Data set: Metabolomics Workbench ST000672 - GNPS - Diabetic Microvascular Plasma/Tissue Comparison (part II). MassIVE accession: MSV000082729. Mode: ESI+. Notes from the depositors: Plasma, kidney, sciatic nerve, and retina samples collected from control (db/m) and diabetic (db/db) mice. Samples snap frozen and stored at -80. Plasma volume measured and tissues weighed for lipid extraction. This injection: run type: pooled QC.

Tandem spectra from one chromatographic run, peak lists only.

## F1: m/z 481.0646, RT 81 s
mass         Abundance
481.0653     999
191.1197     250
439.0533     195
206.1406     130
162.0985     17
177.0980     17
204.1098     14
393.0291     14
420.9742     13
121.0778     13
453.0538     12
394.0427     11
377.0479     11
163.1239     11
452.0193     9
439.0161     9
422.0546     9
392.0322     9
177.1241     6
177.1383     6
392.0532     6
149.1039     5

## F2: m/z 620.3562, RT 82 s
mass         Abundance
620.3575     999
540.4437     268
88.1119      215
523.4167     210
603.4084     116
540.4697     102
327.1967     85
540.4587     71
523.4453     43
277.2132     42
327.2120     23
132.1355     22
74.0993      22
560.0961     15

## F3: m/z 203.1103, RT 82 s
mass         Abundance
143.0567     999
82.9997      899
101.0093     779
143.0216     294
60.0490      176
186.1123     155
168.1100     98
102.0928     76
161.0694     48

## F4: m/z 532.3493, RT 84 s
mass         Abundance
435.3673     999
452.3900     985
391.2711     371
390.2598     223
133.0838     148
515.3712     114
277.2085     78
515.3552     78
489.2499     73
472.1164     51
497.3530     42
239.1444     37
89.0589      34
157.0493     29
431.1613     29
414.1010     29
412.1416     29
403.2361     28
271.2262     23
88.1137      22
147.0820     17
134.1022     16
103.0340     16
239.1536     15
233.2006     14
102.1291     14
89.0695      13

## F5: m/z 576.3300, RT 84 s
mass         Abundance
576.3284     999
88.1127      320
496.4210     192
479.3914     88
533.2139     23
559.3972     21
435.2609     18
559.3765     15
133.0853     10
120.9663     8
487.2132     8
533.2307     7
503.3198     7
283.1712     6
88.0753      6
489.2076     5

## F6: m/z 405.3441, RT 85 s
mass         Abundance
405.3463     999
332.2541     226
388.1808     154
241.0172     77
388.3713     62
345.0089     59
266.2068     43
88.1141      35
149.0236     32
388.1998     31
363.2140     30
300.9889     27
123.1195     26
59.0609      24
105.0822     22
370.3188     20
321.1586     19
301.0097     18
121.0613     17
105.0666     16
77.0474      9
285.0590     9
106.0763     5

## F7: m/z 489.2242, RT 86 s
mass         Abundance
489.2282     999
105.0698     194
369.1656     127
409.3655     63
119.0539     26
472.3473     25
429.1497     24
103.1316     24
211.0680     17
102.1278     8

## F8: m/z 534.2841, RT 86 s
mass         Abundance
534.2812     999
489.2331     341
499.3207     92
369.1709     61
249.1040     56
517.3632     54
414.9466     51
439.1222     49
105.0683     47
119.0546     35
383.1501     28
489.2546     26
517.3341     24
495.0939     24
247.0902     22
230.2487     22
88.1138      20
145.1002     17
474.1210     15
454.3824     15
451.2199     15
437.3510     15
437.3680     15
105.0763     12
132.1377     8
100.1118     7
293.0906     6

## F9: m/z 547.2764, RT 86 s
mass         Abundance
547.2785     999
530.3766     800
383.1420     136
59.0636      129
404.2376     118
292.2328     114
184.0747     100
529.3654     65
177.1100     61
291.2338     59
248.2123     58
427.1276     57
404.2649     46
133.0830     46
450.3810     46
247.2018     37
185.0733     32
530.2044     31
403.2368     29
178.1175     29
336.2556     29
89.0610      27
335.2418     21
403.2185     20
121.0666     17
467.4157     17
119.0897     15

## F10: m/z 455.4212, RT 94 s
mass         Abundance
455.4192     999
314.2768     956
373.2111     528
88.1126      389
437.2882     202
313.2784     149
367.1982     114
414.2742     93
438.3643     62
59.0627      61
367.1738     57
438.3450     47
437.3116     47
143.1194     43
411.1697     43
395.2007     42
283.2795     38
216.0643     38
411.1934     35
357.2500     32
453.8248     27
438.4515     27
437.2406     27
274.9442     25
368.1995     24
83.0858      19
123.1177     19
438.4264     18
102.1288     17
181.0799     17
397.3248     17
395.3663     17
395.1558     17
88.9986      16
336.3306     16
119.0865     14

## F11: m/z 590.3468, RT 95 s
mass         Abundance
590.3463     999
88.1135      210
510.4364     100
486.1430     89
573.3977     75
493.4116     62
530.1119     22
367.1974     18
505.2297     18
442.1665     17
528.1534     14
468.1429     14
528.1757     12
572.1216     11
546.1058     11
530.1321     11
573.3704     10
530.1884     9
527.1785     9
283.1747     9
291.2195     7
528.2241     7
503.2386     7
102.1285     7
531.2275     6
530.1577     6
221.1403     6
527.1882     5
59.0652      5
133.0867     5
483.1671     5

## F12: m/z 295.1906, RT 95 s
mass         Abundance
295.1877     999
221.1205     477
278.1859     318
162.0991     243
208.1044     236
222.1195     203
194.0891     190
133.1088     188
253.2040     173
211.1226     158
219.1096     121
212.1009     119
177.1280     109
59.0727      84
85.0397      50
237.1669     42
212.1461     40
119.0924     30
